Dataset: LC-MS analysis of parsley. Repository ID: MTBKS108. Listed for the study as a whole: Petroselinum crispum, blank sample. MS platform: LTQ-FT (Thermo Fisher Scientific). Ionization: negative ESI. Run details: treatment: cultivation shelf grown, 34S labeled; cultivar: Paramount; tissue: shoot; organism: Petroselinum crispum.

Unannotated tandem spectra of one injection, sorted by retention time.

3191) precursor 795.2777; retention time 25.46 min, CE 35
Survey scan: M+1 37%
337.4042|1
397.2747|100
460.1359|3
467.2287|3
503.9264|1
557.3570|1
574.3898|2
631.8611|2
635.8453|2
666.1033|2
691.4341|2
695.4299|11
713.5265|5
723.4797|1
749.1339|2
751.3746|4
777.4760|2
778.4164|8

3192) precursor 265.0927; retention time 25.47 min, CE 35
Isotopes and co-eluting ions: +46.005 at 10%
84.8807|17
87.0973|3
88.9134|20
100.9315|37
102.9364|100
112.9716|31
116.9218|1
117.9125|2
119.0087|28
124.9332|1
130.9236|8
143.0331|17
144.9749|9
148.9965|3
154.9273|2
160.9771|9
174.9482|4
178.9960|36
183.1899|2
193.0110|1
198.9140|1
203.1278|3
204.9775|2
218.9397|12
221.1794|10
246.9388|7

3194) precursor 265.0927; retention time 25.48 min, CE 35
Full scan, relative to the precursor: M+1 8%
82.8743|1
84.9947|23
87.0238|3
88.9276|29
96.9474|3
101.0367|30
102.9669|100
112.9350|36
118.9212|30
124.9938|3
130.8474|8
142.9910|26
145.0417|5
149.1039|4
157.1849|1
160.9745|12
172.9552|2
174.9647|4
176.1422|3
178.8915|44
198.9862|3
207.1127|1
219.0552|8
221.0574|2
235.1993|1
247.1459|4

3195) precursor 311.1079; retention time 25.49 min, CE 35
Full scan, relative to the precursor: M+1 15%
115.0223|2
129.0632|1
144.9695|8
146.0737|61
181.1204|3
217.0965|100
219.0526|1
239.1273|4
243.1230|21
245.1869|46
248.9491|2
263.1358|1
265.0391|2
267.0374|2
275.1611|6
293.0815|3

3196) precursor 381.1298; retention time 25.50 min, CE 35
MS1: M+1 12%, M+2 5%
156.9988|2
173.1592|2
181.1532|1
199.1311|3
201.0078|11
217.1061|3
219.1648|1
225.9370|2
243.1633|11
261.0721|100
273.1311|10
289.0259|2
291.1844|3
295.2116|5
297.2563|2
319.1997|2
335.2527|6
337.1720|14
363.2539|27

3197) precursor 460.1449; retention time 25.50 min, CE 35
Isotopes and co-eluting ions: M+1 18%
157.0452|7
173.0332|6
174.9970|18
179.0388|7
191.0795|5
193.0708|72
211.1091|3
215.0158|10
233.0591|3
235.0898|13
277.1399|3
294.2193|3
308.1549|5
337.1014|100
342.2386|4
355.0997|27
379.1975|3
383.2884|2
397.3606|54
400.0947|45
403.3429|5
410.1947|4
413.1166|10
414.1659|29
424.3810|5
429.3407|3
442.2893|23
443.3870|2

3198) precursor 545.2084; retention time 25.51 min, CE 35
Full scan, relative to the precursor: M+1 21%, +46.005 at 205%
176.1892|15
215.1634|43
245.0977|44
249.2883|87
261.2982|9
279.1005|20
290.2348|10
293.0054|9
295.0955|29
345.2394|100
358.8845|22
383.2468|44
389.9270|7
397.1794|45
423.3187|19
424.8544|15
431.8475|99
450.2149|44
461.4534|37
464.9111|60
483.5530|18
489.2688|20
501.1865|18
503.5822|10
507.2650|7
512.9903|19
515.1662|34
527.1862|84

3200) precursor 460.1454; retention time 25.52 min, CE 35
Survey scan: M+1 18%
133.0468|2
173.0004|17
174.9435|15
179.1155|3
190.9653|5
192.9528|100
214.8753|21
235.1361|6
255.0858|2
275.0563|3
281.2184|2
298.1881|5
337.1718|91
342.2589|8
344.9741|4
354.0728|3
355.1832|38
373.3091|4
382.3175|2
397.2251|51
400.2900|31
413.0874|4
414.1462|20
416.2057|5
423.2116|3
425.3426|2
441.0873|2
442.2951|39

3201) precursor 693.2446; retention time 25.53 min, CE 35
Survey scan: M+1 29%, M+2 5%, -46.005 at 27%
295.0704|19
296.2601|5
309.2217|1
397.3235|48
398.1942|100
399.0054|2
401.2199|1
428.5068|2
450.2154|3
458.1669|5
459.2203|2
484.4730|5
502.1902|4
516.8838|2
518.7806|1
578.5035|2
630.4919|2
676.6429|7

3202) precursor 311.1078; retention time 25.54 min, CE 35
112.9914|2
115.0574|3
128.9190|2
145.0949|7
146.0228|84
164.0912|1
181.1099|3
217.1158|100
219.1910|2
239.1927|5
243.1515|31
245.1231|49
247.2814|1
265.1348|3
267.0987|2
275.1194|7
293.0775|2

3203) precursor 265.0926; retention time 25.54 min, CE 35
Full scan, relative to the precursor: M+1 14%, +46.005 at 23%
87.0450|4
88.9043|33
100.9750|16
103.0259|63
112.9348|32
115.0573|1
124.8647|3
131.0036|15
142.9533|33
145.0514|10
148.8151|3
157.0203|1
160.8849|29
164.9615|1
171.1603|1
174.8435|4
178.9923|100
181.1441|1
201.1013|2
219.0910|3
220.7856|3
247.1130|7

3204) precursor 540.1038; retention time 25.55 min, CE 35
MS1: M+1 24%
233.0214|3
254.1342|21
272.2404|10
290.0989|7
323.2026|13
324.0120|8
326.0950|4
341.1776|27
362.2063|4
375.2592|31
383.2109|13
406.2508|5
408.2363|5
411.2432|35
417.2589|6
426.3603|8
434.2962|5
437.1843|3
439.1284|9
442.2681|4
452.1627|45
460.2314|8
470.2688|83
486.0782|29
487.9702|4
496.0941|6
504.1979|55
522.0823|100

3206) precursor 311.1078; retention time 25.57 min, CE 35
109.9158|1
113.0848|2
115.0025|1
128.9890|2
144.8925|7
146.0874|69
180.9481|2
203.1646|1
217.1447|100
219.1822|1
239.1611|4
243.1725|24
245.2267|51
265.1100|5
267.0972|2
275.0435|8
292.9743|2

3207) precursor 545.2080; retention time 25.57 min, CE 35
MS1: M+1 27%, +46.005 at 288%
215.1815|17
275.0574|13
333.1199|15
357.0051|10
361.1921|25
365.3933|29
385.2234|18
391.9323|15
412.3080|50
415.6809|13
418.7180|16
428.9965|17
450.9926|29
454.9935|6
460.2263|18
465.3347|55
471.2571|60
486.0777|44
499.2417|37
501.4326|52
507.3729|90
509.3046|24
527.2233|100

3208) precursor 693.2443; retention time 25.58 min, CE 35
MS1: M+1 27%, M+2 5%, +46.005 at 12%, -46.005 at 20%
295.0458|16
296.3437|20
318.2082|3
328.8926|3
369.0399|8
376.3294|1
383.1370|2
397.1788|63
398.2787|100
443.0953|2
458.2620|3
471.3160|2
530.1016|2
532.5172|3
560.1604|2
563.3892|4
565.8383|1
576.1990|2
578.2853|2
596.5564|2
603.9203|2
623.1928|3
649.7330|2
650.4454|2
675.4238|3
676.3772|7

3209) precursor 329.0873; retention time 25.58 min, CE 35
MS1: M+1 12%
100.9308|12
104.8885|10
113.0049|15
118.9582|16
123.0320|3
125.0334|2
130.9418|4
142.8728|5
146.9206|2
149.0060|100
161.0172|11
167.0505|2
178.8778|6
195.1452|2
196.9572|2
197.9420|4
234.1544|2
236.9179|3
239.0562|2
248.9031|3
255.1979|1
266.2818|5
269.2812|2
282.9737|16
284.9689|3
300.7940|2
310.9809|3
313.7398|2

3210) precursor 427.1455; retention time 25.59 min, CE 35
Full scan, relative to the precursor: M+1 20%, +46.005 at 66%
129.0001|5
157.1115|14
160.9926|8
175.1020|17
251.0940|25
262.2606|4
295.2041|10
307.0876|16
309.2134|4
323.3510|10
329.0567|15
335.0703|7
338.8965|15
340.3359|4
343.2462|37
354.1957|3
365.2105|12
367.2542|36
368.1381|3
373.2002|7
375.3916|4
378.3729|16
381.1526|100
383.1175|24
391.3700|22
396.4578|5
409.2112|93
410.4503|6

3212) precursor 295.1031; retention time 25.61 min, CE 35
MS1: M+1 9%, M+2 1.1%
88.9043|1
100.9929|3
112.9711|2
115.0169|2
119.0246|2
133.1306|1
143.0829|2
205.0749|2
248.9064|1
251.0836|100
253.1275|2

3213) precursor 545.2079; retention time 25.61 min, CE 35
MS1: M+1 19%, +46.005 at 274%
205.1946|29
209.0749|20
225.1250|10
229.0962|32
234.9715|28
249.2092|12
301.1555|54
305.0682|100
365.1387|66
366.0750|22
408.8771|13
450.4417|51
451.3151|36
471.3431|25
477.2883|82
478.4083|11
485.5925|25
491.4916|13
497.4849|11
499.4061|18
501.2659|43
507.1133|13
509.8104|53
514.2867|11
515.4408|32
516.8675|26
527.2587|43
528.2514|11

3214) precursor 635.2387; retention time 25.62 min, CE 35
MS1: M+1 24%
264.9803|2
293.1670|4
295.2221|100
341.1906|24
357.0990|8
362.0817|10
371.4590|6
420.2209|5
427.2374|7
443.2510|5
449.1566|4
458.3423|5
470.0626|2
504.5679|18
507.2034|15
517.0734|3
519.2499|2
520.0140|6
531.0415|2
534.9160|5
543.0431|10
545.6315|9
549.0162|4
556.8909|9
572.8869|24
588.9526|21
591.3755|11
617.2246|12

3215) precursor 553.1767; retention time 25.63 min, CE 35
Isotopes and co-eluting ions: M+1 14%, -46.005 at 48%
242.8004|17
247.0240|8
257.1869|58
295.3362|100
302.9749|5
363.3636|26
379.3363|6
387.3868|17
397.2175|27
419.4829|22
429.9771|12
435.1708|11
437.0983|7
454.8870|8
455.5477|7
467.3118|16
478.9816|7
481.0114|26
485.2159|15
490.3635|10
493.3748|19
506.9648|24
509.3825|6
535.3189|24

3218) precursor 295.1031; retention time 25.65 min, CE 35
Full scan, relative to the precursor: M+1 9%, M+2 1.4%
84.9281|4
86.9451|7
94.8868|2
98.9704|3
100.9975|51
112.8811|97
115.0727|5
118.9983|77
124.9558|6
130.9752|30
133.0537|15
142.9394|36
148.9575|11
160.9914|19
178.9186|25
235.1671|1
237.0625|3
249.0729|100
251.0678|2
277.2371|3

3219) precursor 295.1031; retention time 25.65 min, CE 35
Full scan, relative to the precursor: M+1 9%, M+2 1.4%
100.9494|1
113.0255|2
119.0005|2
251.0658|100
253.1091|2

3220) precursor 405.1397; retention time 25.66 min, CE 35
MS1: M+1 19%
160.9886|2
182.0828|4
197.0186|100
225.0865|1
295.1734|1
315.2032|1
317.1666|1
325.2858|1
345.1139|3
359.1162|46
373.8737|1
387.3334|8

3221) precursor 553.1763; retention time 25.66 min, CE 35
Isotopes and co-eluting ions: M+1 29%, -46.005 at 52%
191.0480|10
234.7859|25
286.1191|23
295.0629|8
316.2475|21
317.1104|7
337.2548|8
344.0884|12
349.1570|37
372.8889|4
384.8794|33
391.1205|10
397.2875|100
405.1277|30
419.2723|28
424.2593|8
449.1949|12
450.7935|23
464.4239|43
467.4386|8
472.3572|10
479.2419|7
493.2910|37
509.0000|17
509.6606|41
517.3034|8
518.3917|16
535.0170|35

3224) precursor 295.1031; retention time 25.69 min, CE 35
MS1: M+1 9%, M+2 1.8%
87.0340|7
88.8907|36
95.0009|3
100.8908|47
113.0112|67
114.9951|1
119.0042|72
124.9318|7
130.9961|22
133.1142|9
142.9644|47
148.9723|11
158.9014|1
160.9411|18
179.0439|10
181.1749|3
249.0771|100
251.1915|2

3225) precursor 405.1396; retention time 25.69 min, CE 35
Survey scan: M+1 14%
160.8401|2
182.1590|5
197.1003|100
207.2193|3
243.1415|1
293.0797|1
294.9395|1
358.9828|47
361.2570|2
387.2299|4
388.0827|1

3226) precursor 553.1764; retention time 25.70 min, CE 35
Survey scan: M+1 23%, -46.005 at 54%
211.1070|9
273.0930|48
303.2881|56
305.0396|22
317.0892|47
330.1834|39
343.2800|30
347.2262|15
361.0966|65
376.0527|26
377.0388|30
378.0084|74
390.9179|17
393.2543|17
397.1573|93
416.9592|30
419.0213|18
464.0794|9
469.0353|8
477.3176|23
482.2453|15
491.1033|35
493.4629|34
507.1926|22
535.0278|100

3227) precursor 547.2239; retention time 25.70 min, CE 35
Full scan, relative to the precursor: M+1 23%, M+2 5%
183.0444|9
265.0146|3
295.3102|24
319.3690|7
339.1241|7
345.0632|16
371.4498|4
377.3185|5
379.1230|5
380.2863|6
385.0836|8
411.2504|5
421.0643|11
457.0629|13
471.3056|12
486.1298|17
501.1472|100
528.2410|6
529.4357|27

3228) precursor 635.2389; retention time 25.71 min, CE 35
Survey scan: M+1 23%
249.1058|2
283.0609|8
295.2004|100
299.1236|7
326.1826|7
341.2920|9
344.2042|3
345.4088|4
397.2819|6
399.4611|10
421.1707|4
423.4224|8
441.2389|5
451.0320|4
459.2981|6
468.3310|2
472.8309|3
500.8712|2
504.2607|3
519.3851|12
539.3158|12
547.6247|11
551.2044|4
575.0539|7
589.0655|19
591.3305|8
605.7552|6
617.0225|7
